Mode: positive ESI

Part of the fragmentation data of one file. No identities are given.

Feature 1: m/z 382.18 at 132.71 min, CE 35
strong (>30%): 364.08 341.01 381.85 176.96 322.24 148.87 358.86 310.28 337.97 293.57 318.05 338.97
medium (5-30%): 320.13 323.30 339.99 307.90 292.01 356.98 353.65 325.89 275.92 311.10 363.44 376.83 263.99 289.61 323.94 304.10 265.00 305.96 358.10 365.02 336.79 327.11 250.13 321.37

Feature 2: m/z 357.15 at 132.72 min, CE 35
strong (>30%): 287.07 315.84 338.95 284.92
medium (5-30%): 269.04 286.06 333.77 296.99 315.08 245.08 266.94 213.97 114.95 298.11 270.97 352.53 314.11 353.74 350.52 328.90 341.13
weak (<5%): 340.04 229.05 300.97 280.97 299.06 300.09 294.99 313.20 312.34 296.06 243.09 317.67 283.04 132.89 344.79

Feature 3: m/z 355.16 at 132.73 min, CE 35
strong (>30%): 284.88
medium (5-30%): 267.01 354.81 331.90 339.14 269.03 314.02 337.02 310.75
weak (<5%): 330.93 264.99 344.55 282.73 326.72 328.81

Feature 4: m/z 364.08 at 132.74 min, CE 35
strong (>30%): 319.96 306.15 345.86
medium (5-30%): 363.73 323.01 340.70 248.08 244.02 304.14 320.95 352.41 289.71 318.76 337.13 305.04 290.91 274.03 335.96 355.14 307.38 308.80 287.85 278.00 251.31 293.84 321.89 349.28 247.12 302.98 276.06 291.83 280.00 338.04 275.07 232.44 302.02

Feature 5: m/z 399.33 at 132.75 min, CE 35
strong (>30%): 380.88 255.00 358.04 322.83 339.13 320.94 273.05 375.47 384.24 399.70
medium (5-30%): 128.75 326.93 354.37 324.82 381.78 309.28 379.07 356.94 390.70 280.96 355.61 376.18 328.25 356.28 254.39 338.11 340.28 224.90 274.93 382.97 285.01 358.90 290.85 341.20 372.02 283.06

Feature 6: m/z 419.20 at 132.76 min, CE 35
strong (>30%): 400.78 395.46 378.00 359.14 344.94 419.26 346.07 347.32 409.35 274.89 405.66 348.18 375.01
medium (5-30%): 301.54 410.43 329.41 326.62 376.10 260.24 390.77 350.12 332.73 341.85 374.12 343.14 330.07 247.76 330.93 308.73 378.95 292.22 396.13 351.08 281.04 393.14 407.71

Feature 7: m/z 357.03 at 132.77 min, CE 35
strong (>30%): 287.02 356.77 284.76
medium (5-30%): 297.05 285.96 269.03 333.63 316.02 339.17 344.99 340.95 338.48 267.08 283.15 314.90 268.16 265.22 248.90 312.90 270.95 175.19 316.81 300.98 246.77 347.00 296.16
weak (<5%): 320.61 298.27 241.06 295.52 328.97 347.70 318.09 211.95 114.82 278.87

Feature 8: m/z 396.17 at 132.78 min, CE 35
strong (>30%): 321.91 339.83 277.92
medium (5-30%): 372.40 354.92 378.09 354.07 319.89 148.74 305.85 351.81 369.36 352.73 176.92 370.71 336.11
weak (<5%): 325.09 377.38 321.19 386.50 337.88 323.15 291.90 279.99 336.99 384.04 314.06 319.04 391.47 332.01 290.87 367.97 308.96 373.04 290.04 387.16

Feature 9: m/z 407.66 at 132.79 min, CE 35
strong (>30%): 317.92 383.81 379.79 335.66 365.91 316.97
medium (5-30%): 389.02 334.96 378.70 362.31 331.09 363.97 347.09 390.01 364.93 349.03 333.19 334.00 348.19 407.93 366.93 344.87 343.02 279.15 302.98 401.78 288.98 363.11 336.89 277.04 337.66 293.98 245.17 398.50 246.96 292.89

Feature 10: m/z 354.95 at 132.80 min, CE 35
strong (>30%): 284.94
medium (5-30%): 266.95 354.89 268.97 310.88 339.07
weak (<5%): 336.85 312.86 344.76 331.96 314.01 328.55 263.79 331.02 326.89 264.94

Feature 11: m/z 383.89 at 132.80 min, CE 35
strong (>30%): 359.90 383.94 324.28 342.05 365.14 323.23 339.89 360.91
medium (5-30%): 365.75 295.79 328.00 375.00 312.14 327.22 309.70 293.21 294.29 367.25 343.27 377.88 357.97 338.94 234.21 340.98 355.91 297.05 292.04 368.08 348.66 355.09 335.04 371.48 271.13 320.25 310.36 268.11

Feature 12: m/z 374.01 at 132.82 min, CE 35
strong (>30%): 357.17 358.15 350.93 302.02 373.96 356.15 332.90 329.94
medium (5-30%): 314.12 285.82 313.14 257.89 315.98 303.86 331.99 187.09 330.97 227.23 301.19 349.99 300.07 346.09 268.23 317.16 254.05 245.96 129.11 328.71 317.89 362.75 260.06 369.01 263.24 299.18 255.15 364.51

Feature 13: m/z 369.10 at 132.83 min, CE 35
strong (>30%): 327.09 345.88 369.00 351.03 298.73 328.22 344.82 363.71 281.15
medium (5-30%): 324.92 342.93 310.21 282.06 359.90 357.27 253.77 294.96 351.87 308.49 362.75 274.72 340.83 279.09 311.07 280.00 148.92 299.82 290.90 306.88 251.17 228.44 263.99 293.02 239.81 297.09 250.36

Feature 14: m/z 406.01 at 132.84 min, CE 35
strong (>30%): 348.03 346.07 388.04 362.14 316.89 363.70 315.61 387.09 333.35 361.20 345.14 394.85 330.18 382.83 396.74 318.02 406.18
medium (5-30%): 381.87 332.71 329.18 300.29 349.18 389.00 148.86 277.19 379.75 332.04 334.08 378.08 231.09 272.04 264.14 342.07 275.16 331.43 404.10

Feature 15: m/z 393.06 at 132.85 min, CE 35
strong (>30%): 148.97 149.97 166.86 280.04
medium (5-30%): 278.98 369.72 320.33 336.96 375.10 260.99 319.06 333.05 350.87 381.38 302.68 317.00 262.93 336.07 367.03 393.04 334.22 261.93 321.90 334.97 288.20 347.95 348.98 332.00 364.69 281.12 276.15
weak (<5%): 328.84 368.14 322.94 363.71 377.89

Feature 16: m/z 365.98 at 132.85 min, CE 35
strong (>30%): 213.12 348.11 214.12 365.62 321.19 184.92 305.91 275.68 289.18 288.31
medium (5-30%): 322.07 307.97 308.95 356.81 250.10 306.92 292.00 337.93 322.91 311.11 245.17 220.18 304.90 276.30 342.10 341.18 347.10 273.99 339.93 294.04 260.04 244.13 351.10 302.01 297.46 324.03

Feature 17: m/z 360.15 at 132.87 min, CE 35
strong (>30%): 341.95 336.95 244.02 316.00 299.93 359.88 286.05 318.96 336.22 288.03 302.03 270.02
medium (5-30%): 289.97 317.04 317.98 284.12 303.89 261.90 239.87 287.20 271.96 332.01 301.05 232.01 296.25 241.88 270.95 319.84 288.99 267.95 207.02 333.32 215.96 357.25 339.95 226.00

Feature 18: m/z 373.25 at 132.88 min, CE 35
strong (>30%): 357.08
medium (5-30%): 355.01 363.99
weak (<5%): 349.64 312.96 328.88 299.12 186.99 331.96 331.14

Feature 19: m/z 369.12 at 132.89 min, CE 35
strong (>30%): 368.86 351.00 345.80 328.01 327.04 281.01 298.85
medium (5-30%): 298.15 340.82 363.83 309.09 310.09 324.89 358.69 325.93 344.87 148.89 342.71 281.80 360.49 250.86 322.63 312.49 282.51 225.10 313.22 177.89 306.68 249.06 357.72 366.79 315.72 343.67 191.01 364.68 334.46

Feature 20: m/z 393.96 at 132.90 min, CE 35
strong (>30%): 336.99 393.68 320.01 376.19 352.18 149.94 334.02 280.16 280.90 321.91 319.05 365.81 333.04 382.70 375.24 275.43 349.89 306.03 353.01 384.55 148.83 370.70 305.22 337.83 351.13 358.54 335.96 321.04 335.22 317.18 276.19 250.94 168.28
medium (5-30%): 150.83 273.85 378.96

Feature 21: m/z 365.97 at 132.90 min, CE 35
strong (>30%): 213.01 365.67 347.99 321.32 288.29 275.97 289.34 324.08 347.33 322.03 185.22
medium (5-30%): 214.07 324.86 303.77 245.07 307.13 350.92 293.91 291.80 356.42 186.23 337.76 354.09 342.74 239.97 260.02 309.05 363.36 249.92 273.79 246.04 219.92 338.70 354.89 175.14 305.05

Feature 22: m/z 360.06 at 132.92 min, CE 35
strong (>30%): 315.98 336.70 342.12 359.76 243.98 299.85 287.67 286.04 319.00 318.14
medium (5-30%): 304.31 301.97 303.56 289.82 246.16 317.16 240.11 261.90 288.81 300.93 284.01 242.17 215.95 298.19 271.28 357.31 315.35 245.07 343.08 250.02 203.92 350.33 345.20 219.94 229.06 237.97

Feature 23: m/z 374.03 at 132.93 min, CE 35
strong (>30%): 350.90 358.16 373.65 357.19 332.93 356.02 302.09
medium (5-30%): 315.89 331.93 313.94 330.02 187.09 355.37 364.70 359.49 317.91 253.91 286.01 329.11 367.91 241.71 300.22 301.44 257.61 268.11 331.04 315.23 248.16 246.01 281.35 287.94 262.78 240.04 261.06 284.16 260.09

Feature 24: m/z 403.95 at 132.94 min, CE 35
strong (>30%): 386.14 361.87 331.00 344.11 288.07 332.02 362.65 379.83 329.96 290.07 404.03 275.13 313.88 327.96 314.85 247.91 359.82 385.21 269.87 276.04 343.01 329.03 378.83 358.49 380.65 239.84 364.20
medium (5-30%): 327.07 262.27 345.20 388.39 360.69 284.88 394.73 229.88 392.53

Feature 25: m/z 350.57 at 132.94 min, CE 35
strong (>30%): 332.17 326.92 306.00 290.01 308.89 276.11 307.93 275.05 321.75 306.92 274.03 327.99 272.77 332.96 287.94
medium (5-30%): 337.92 290.99 234.01 326.07 232.98 217.94 305.18 344.86 289.40 276.94 262.88 322.92 278.90 161.90 259.82 280.75 292.09 350.94 246.98 341.69 261.87

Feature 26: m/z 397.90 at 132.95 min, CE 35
strong (>30%): 356.06 373.83 379.92 310.07 337.90 340.90 383.05 322.83 278.98 356.98
medium (5-30%): 397.71 320.96 321.97 277.98 391.76 339.89 373.02 379.06 355.05 380.89 280.11 269.85 323.85 308.08 341.93 268.19 354.08 270.78 331.02 284.97 281.10 310.93 390.76 358.19 306.08 369.78

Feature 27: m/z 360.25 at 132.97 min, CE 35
strong (>30%): 299.96 336.89 341.94 315.89 318.99 243.98 359.89 286.06 287.93 317.98 304.09
medium (5-30%): 269.96 286.99 317.14 272.09 332.11 301.01 267.52 283.95 241.57 301.99 261.95 290.04 335.83 186.13 248.00 327.03 303.11 282.13 216.86 205.92 333.79 288.91 319.82 334.56 230.18

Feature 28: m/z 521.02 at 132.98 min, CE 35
strong (>30%): 503.94 299.72 298.66
medium (5-30%): 281.03 282.05 505.09 300.83 283.02
weak (<5%): 416.08 502.34 358.78 220.95

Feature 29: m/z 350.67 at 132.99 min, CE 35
strong (>30%): 326.68 332.00 306.05 327.81 290.03 275.01 273.86 322.95 308.98 276.00 332.90 307.86 321.88 272.81 290.97 350.95 233.96
medium (5-30%): 309.94 340.46 293.90 289.01 218.03 232.87 292.01 288.05 278.85 236.09 264.75 305.08 294.95 220.07 292.86 281.11 306.93 261.30 277.88

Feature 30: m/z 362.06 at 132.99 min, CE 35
strong (>30%): 361.71 319.82 344.01 317.88 301.96 303.95 288.13 289.90 318.75 305.78 320.88
medium (5-30%): 335.85 245.10 289.05 316.75 333.93 245.91 338.84 334.91 352.02 203.71 269.98 189.87 220.38 346.69 218.06 272.06 280.79 244.16 199.91 274.28 290.94 171.93 256.05 231.65 222.09

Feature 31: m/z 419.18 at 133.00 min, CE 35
strong (>30%): 395.80 403.64 401.00 376.13 409.69 391.00 377.84 347.09 376.96 328.99 330.76 394.79 407.95
medium (5-30%): 375.03 327.22 358.20 273.80 344.97 312.99 282.37 362.45 275.25 299.89 400.14 346.26 407.07 329.73 361.07 293.13 199.30 405.30 360.05 247.23 414.35 331.69 343.72

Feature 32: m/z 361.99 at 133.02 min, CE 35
strong (>30%): 317.94 320.02 343.71 338.83 289.93 361.94 301.97 245.10 319.05 304.08
medium (5-30%): 288.04 333.71 316.77 273.09 291.06 320.92 359.76 203.91 222.00 344.61 288.89 286.10 300.97 303.16 310.89 286.96 217.88 336.77 271.91 221.08 246.09 232.11 352.90 250.53 262.55 298.16

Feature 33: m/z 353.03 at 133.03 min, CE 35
strong (>30%): 282.22 352.98 329.91 283.14
medium (5-30%): 335.21 311.89 274.86 310.07 293.02 308.98 347.65 310.94 280.87 328.35 326.80 324.86 334.33 276.92 262.99 343.79 346.63 307.39 279.06 232.94 349.90 342.87 296.15 298.70 246.87 308.20
weak (<5%): 295.28 175.42 294.11 329.16 292.15 212.06

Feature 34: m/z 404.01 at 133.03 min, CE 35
strong (>30%): 385.76 403.80 362.88 332.06 247.88 330.14 330.97 380.87
medium (5-30%): 275.05 327.86 241.11 361.89 329.15 343.14 360.14 344.14 380.01 314.80 313.87 276.00 386.84 360.96 376.00 229.96 287.50 245.92 262.79 340.04 244.98 274.08 394.21 289.28 283.99 395.23 312.30 334.10

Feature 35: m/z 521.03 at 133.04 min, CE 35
strong (>30%): 504.06 299.02 299.79 282.09 281.00
medium (5-30%): 505.15 300.85 298.26 503.31 282.98 416.20
weak (<5%): 297.29 502.45

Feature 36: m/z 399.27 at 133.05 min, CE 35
strong (>30%): 398.92 380.92 254.96 322.81 357.91 387.33 321.14 327.04 384.05
medium (5-30%): 338.92 357.17 128.86 375.24 389.75 385.25 356.12 272.86 376.07 284.64 340.30 382.96 224.98 310.62 324.87 334.86 172.86 309.00 264.90 381.93 393.41 396.74 369.81 318.73 376.97 361.13 354.91

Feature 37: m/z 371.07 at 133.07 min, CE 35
strong (>30%): 355.08
weak (<5%): 370.94 347.89 259.09

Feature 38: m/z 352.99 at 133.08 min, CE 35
strong (>30%): 282.16 352.85 329.73
medium (5-30%): 335.08 310.91 326.88 312.02 283.24 334.25 274.98 276.78 328.68 308.80 340.73 280.50 308.08 342.92 293.09 324.51 263.22
weak (<5%): 325.27 309.88 347.12 278.90 350.04 295.01 289.07 312.97 266.97 296.99 299.02 291.85 285.56 212.19 234.91 245.90

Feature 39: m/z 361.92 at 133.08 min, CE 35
strong (>30%): 317.91 319.87 344.03 302.08 317.18 361.80 289.99 318.86 304.02 333.80
medium (5-30%): 288.10 338.81 343.15 338.10 245.95 291.00 245.02 320.95 353.07 306.02 300.92 289.28 233.07 235.07 272.99 274.85 256.03 305.07 218.04 316.17 270.17 287.43 297.55 185.93 339.53 273.76

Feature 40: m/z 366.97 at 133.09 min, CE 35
strong (>30%): 366.67 349.12 338.86
medium (5-30%): 357.80 322.88 321.97 294.98 307.12 279.66 297.38 348.05 343.98 218.90 304.80 324.94 326.85 362.87 309.68 343.28 245.34 258.48 275.06 294.20 296.08 244.08 351.28 326.13 291.21 310.99 185.00 355.06 249.67 289.14 323.94 364.84 255.88
